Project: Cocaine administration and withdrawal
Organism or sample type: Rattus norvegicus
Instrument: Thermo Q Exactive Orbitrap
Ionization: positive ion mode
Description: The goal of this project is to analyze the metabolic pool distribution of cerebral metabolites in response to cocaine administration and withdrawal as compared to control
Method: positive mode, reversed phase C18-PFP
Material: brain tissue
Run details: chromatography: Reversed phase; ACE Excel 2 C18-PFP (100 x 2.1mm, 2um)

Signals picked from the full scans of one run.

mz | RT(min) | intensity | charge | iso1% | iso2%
291.1 | 0.67 | 3.7e4 | - | - | -
299.2 | 0.67 | 2.8e4 | - | - | -
294.8 | 0.68 | 7.9e4 | - | - | -
174.2 | 0.69 | 9.3e4 | - | - | -
252.1 | 0.69 | 8.9e4 | - | - | -
207.2 | 0.69 | 8.7e4 | - | - | -
230.2 | 0.69 | 3.1e4 | - | - | -
378.1 | 0.69 | 5.4e4 | 1 | 20 | -
373.9 | 0.69 | 5.1e4 | - | - | -
218.2 | 0.69 | 3.9e4 | - | - | -
332.0 | 0.70 | 8.8e4 | - | - | -
355.9 | 0.70 | 8.2e4 | - | - | -
349.1 | 0.70 | 8.2e4 | - | - | -
220.0 | 0.70 | 5.4e4 | - | - | -
471.8 | 0.70 | 5.4e4 | - | - | -
152.3 | 0.70 | 5.2e4 | - | - | -
319.9 | 0.70 | 4.0e4 | - | - | -
343.9 | 0.70 | 4.0e4 | - | - | -
338.1 | 0.70 | 3.2e4 | - | - | -
348.2 | 0.70 | 3.0e4 | - | - | -
464.4 | 0.70 | 2.9e4 | - | - | -
465.0 | 0.71 | 1.1e5 | - | - | -
260.2 | 0.71 | 9.7e4 | - | - | -
352.9 | 0.71 | 8.4e4 | 1 | 16 | -
187.3 | 0.71 | 8.4e4 | - | - | -
458.6 | 0.71 | 8.3e4 | - | - | -
383.8 | 0.71 | 7.9e4 | - | - | -
268.1 | 0.71 | 6.8e4 | - | - | -
201.3 | 0.71 | 5.9e4 | - | - | -
345.0 | 0.71 | 5.1e4 | - | - | -
361.0 | 0.71 | 4.6e4 | - | - | -
284.2 | 0.71 | 4.4e4 | - | - | -
212.9 | 0.71 | 3.9e4 | - | - | -
233.1 | 0.71 | 3.4e4 | - | - | -
197.0 | 0.71 | 9.7e4 | - | - | -
261.1 | 0.71 | 7.9e4 | - | - | -
159.1 | 0.71 | 7.0e4 | - | - | -
376.5 | 0.71 | 5.9e4 | - | - | -
432.8 | 0.71 | 5.2e4 | - | - | -
304.2 | 0.71 | 5.2e4 | - | - | -
774.7 | 0.71 | 4.2e4 | - | - | -
179.2 | 0.71 | 4.2e4 | - | - | -
489.9 | 0.71 | 3.6e4 | 1 | 21 | -
511.8 | 0.71 | 3.0e4 | - | - | -
627.6 | 0.72 | 8.8e4 | - | - | -
522.7 | 0.72 | 8.5e4 | - | - | -
528.9 | 0.72 | 5.9e4 | - | - | -
620.4 | 0.72 | 5.4e4 | - | - | -
262.1 | 0.72 | 4.6e4 | 1 | 26 | -
684.1 | 0.73 | 1.0e5 | - | - | -
282.9 | 0.73 | 7.6e4 | - | - | -
196.0 | 0.73 | 7.4e4 | - | - | -
796.8 | 0.73 | 6.3e4 | 1 | 34 | -
666.8 | 0.73 | 5.0e4 | 1 | 33 | 28
454.9 | 0.73 | 4.4e4 | 1 | 32 | -
271.0 | 0.73 | 3.3e4 | - | - | -
954.8 | 0.73 | 3.2e4 | 1 | 40 | -
175.2 | 0.73 | 9.9e4 | - | - | -
446.0 | 0.73 | 6.6e4 | 1 | 23 | -
328.1 | 0.73 | 5.1e4 | 1 | 29 | 23
879.9 | 0.73 | 4.9e4 | - | - | -
342.2 | 0.73 | 3.9e4 | - | - | -
666.2 | 0.73 | 3.8e4 | - | - | -
787.0 | 0.73 | 3.8e4 | 1 | 63 | -
435.0 | 0.73 | 3.7e4 | 1 | 26 | -
643.7 | 0.73 | 3.5e4 | - | - | -
701.8 | 0.74 | 1.2e5 | 1 | 28 | -
264.9 | 0.74 | 7.3e4 | - | - | -
698.8 | 0.74 | 5.8e4 | 1 | 66 | -
954.2 | 0.74 | 4.2e4 | - | - | -
434.7 | 0.74 | 4.0e4 | - | - | -
207.2 | 0.75 | 5.8e4 | - | - | -
799.1 | 0.75 | 3.9e4 | 1 | 57 | -
288.0 | 0.75 | 6.2e4 | 1 | 31 | -
213.9 | 0.75 | 5.1e4 | - | - | -
337.0 | 0.75 | 5.0e4 | - | - | -
283.8 | 0.75 | 3.7e4 | - | - | -
362.0 | 0.75 | 2.8e4 | - | - | -
944.7 | 0.76 | 7.7e4 | 1 | 19 | 16
846.6 | 0.76 | 7.2e4 | 1 | 34 | 20
126.0 | 0.76 | 5.9e4 | - | - | -
620.0 | 0.76 | 4.0e4 | - | - | -
190.2 | 0.78 | 9.3e4 | - | - | -
676.9 | 0.78 | 8.5e4 | 1 | 29 | 9
301.9 | 0.78 | 7.5e4 | - | - | -
238.1 | 0.78 | 5.4e4 | - | - | -
161.2 | 0.78 | 5.3e4 | - | - | -
220.1 | 0.78 | 2.9e4 | - | - | -
235.2 | 0.79 | 7.2e4 | - | - | -
247.1 | 0.79 | 7.0e4 | - | - | -
266.1 | 0.79 | 5.4e4 | - | - | -
369.9 | 0.79 | 5.2e4 | - | - | -
276.2 | 0.79 | 5.0e4 | - | - | -
596.8 | 0.79 | 3.9e4 | 1 | 58 | 19
606.7 | 0.80 | 1.3e5 | 1 | 20 | -
426.9 | 0.80 | 1.1e5 | 1 | 38 | -
198.1 | 0.80 | 1.0e5 | - | - | -
606.0 | 0.80 | 4.1e4 | - | - | -
555.5 | 0.80 | 3.7e4 | - | - | -
775.6 | 0.81 | 1.2e5 | 1 | 28 | -
856.5 | 0.81 | 6.2e4 | 1 | 44 | 16
428.7 | 0.82 | 1.1e5 | 1 | 19 | -
486.0 | 0.82 | 1.0e5 | - | - | -
325.0 | 0.82 | 7.2e4 | - | - | -
678.9 | 0.83 | 8.2e4 | 1 | 34 | 10
503.5 | 0.83 | 5.7e4 | - | - | -
990.8 | 0.83 | 4.8e4 | 1 | 32 | -
577.4 | 0.84 | 3.2e4 | 1 | 44 | -
306.1 | 0.85 | 7.5e4 | 1 | 19 | 4
162.3 | 0.85 | 5.1e4 | - | - | -
123.2 | 0.85 | 8.5e4 | - | - | -
212.2 | 0.85 | 6.0e4 | - | - | -
124.3 | 0.87 | 1.3e5 | - | - | -
168.2 | 0.87 | 1.1e5 | - | - | -
295.2 | 0.87 | 4.4e4 | - | - | -
391.1 | 0.87 | 3.4e4 | - | - | -
198.1 | 0.88 | 1.0e5 | - | - | -
130.2 | 0.88 | 7.4e4 | - | - | -
297.0 | 0.88 | 3.4e4 | - | - | -
129.2 | 0.89 | 1.0e5 | - | - | -
351.2 | 0.89 | 7.0e4 | 1 | 20 | -
666.1 | 0.90 | 1.3e5 | - | - | -
683.3 | 0.90 | 1.1e5 | - | - | -
764.7 | 0.90 | 8.9e4 | 1 | 35 | 11
648.8 | 0.90 | 8.3e4 | - | - | -
184.4 | 0.90 | 6.3e4 | - | - | -
739.2 | 0.90 | 2.8e4 | 1 | 48 | -
720.2 | 0.90 | 2.8e4 | 1 | 45 | -
180.1 | 0.91 | 6.5e4 | - | - | -
152.2 | 0.91 | 5.4e4 | - | - | -
267.2 | 0.91 | 5.0e4 | 1 | 21 | -
143.2 | 0.92 | 5.9e4 | - | - | -
337.2 | 0.92 | 3.4e4 | 1 | 25 | 12
249.1 | 0.92 | 6.9e4 | 1 | 27 | -
212.1 | 0.92 | 3.8e4 | - | - | -
416.2 | 0.93 | 5.9e4 | - | - | -
368.9 | 0.93 | 4.3e4 | 1 | 34 | -
514.8 | 0.93 | 3.8e4 | 1 | 27 | 12
849.9 | 0.93 | 3.1e4 | 1 | 38 | -
832.9 | 0.94 | 4.2e4 | 1 | 36 | -
194.1 | 0.94 | 3.9e4 | - | - | -
391.1 | 0.94 | 3.5e4 | - | - | -
231.1 | 0.94 | 3.2e4 | - | - | -
224.1 | 0.94 | 3.1e4 | - | - | -
228.2 | 0.94 | 3.0e4 | - | - | -
100.2 | 0.94 | 2.7e4 | - | - | -
141.1 | 0.94 | 9.2e4 | 1 | 17 | -
257.1 | 0.94 | 5.1e4 | 1 | 21 | -
256.1 | 0.94 | 4.4e4 | - | - | -
348.2 | 0.94 | 2.8e4 | - | - | -
154.2 | 0.95 | 1.0e5 | - | - | -
648.8 | 0.95 | 7.8e4 | 1 | 33 | -
686.0 | 0.95 | 4.6e4 | - | - | -
207.1 | 0.96 | 6.6e4 | - | - | -
247.2 | 0.96 | 3.2e4 | - | - | -
456.0 | 0.96 | 2.7e4 | 1 | 31 | -
534.0 | 0.97 | 9.9e4 | 1 | 32 | 17
178.0 | 0.97 | 7.5e4 | - | - | -
208.1 | 0.97 | 2.9e4 | - | - | -
209.2 | 0.97 | 7.8e4 | - | - | -
360.6 | 0.98 | 1.1e5 | 1 | 22 | -
359.9 | 0.98 | 3.6e4 | - | - | -
158.3 | 0.98 | 3.0e4 | - | - | -
487.0 | 0.99 | 9.6e4 | 1 | 24 | -
285.8 | 0.99 | 7.4e4 | - | - | -
318.9 | 0.99 | 3.5e4 | - | - | -
388.8 | 0.99 | 2.8e4 | - | - | -
286.9 | 0.99 | 2.9e4 | - | - | -
311.9 | 1.00 | 1.1e5 | 1 | 21 | -
194.9 | 1.00 | 5.6e4 | - | - | -
262.0 | 1.00 | 2.7e4 | - | - | -
212.1 | 1.01 | 1.1e5 | 1 | 23 | -
265.1 | 1.01 | 5.9e4 | 1 | 27 | -
157.1 | 1.01 | 5.0e4 | - | - | -
162.3 | 1.01 | 3.6e4 | - | - | -
946.1 | 1.02 | 5.9e4 | 1 | 72 | 28
219.1 | 1.02 | 5.4e4 | - | - | -
180.1 | 1.02 | 5.1e4 | - | - | -
926.8 | 1.02 | 4.0e4 | - | - | -
487.7 | 1.02 | 3.2e4 | 1 | 38 | 26
845.3 | 1.03 | 9.9e4 | - | - | -
103.2 | 1.03 | 5.9e4 | - | - | -
837.4 | 1.03 | 5.4e4 | - | - | -
856.4 | 1.03 | 4.0e4 | 1 | 38 | -
148.1 | 1.04 | 9.3e4 | - | - | -
217.2 | 1.04 | 8.6e4 | - | - | -
104.2 | 1.04 | 4.7e4 | - | - | -
882.1 | 1.04 | 4.2e4 | 1 | 48 | -
113.1 | 1.05 | 1.0e5 | - | - | -
245.1 | 1.05 | 5.6e4 | - | - | -
810.8 | 1.06 | 1.0e5 | 1 | 22 | -
855.5 | 1.06 | 3.4e4 | - | - | -
227.4 | 1.06 | 2.8e4 | - | - | -
641.5 | 1.07 | 2.7e4 | 1 | 53 | -
164.1 | 1.07 | 3.9e4 | - | - | -
168.2 | 1.08 | 1.1e5 | - | - | -
204.2 | 1.08 | 8.2e4 | - | - | -
182.0 | 1.08 | 4.5e4 | - | - | -
203.2 | 1.09 | 8.9e4 | - | - | -
337.9 | 1.09 | 8.7e4 | - | - | -
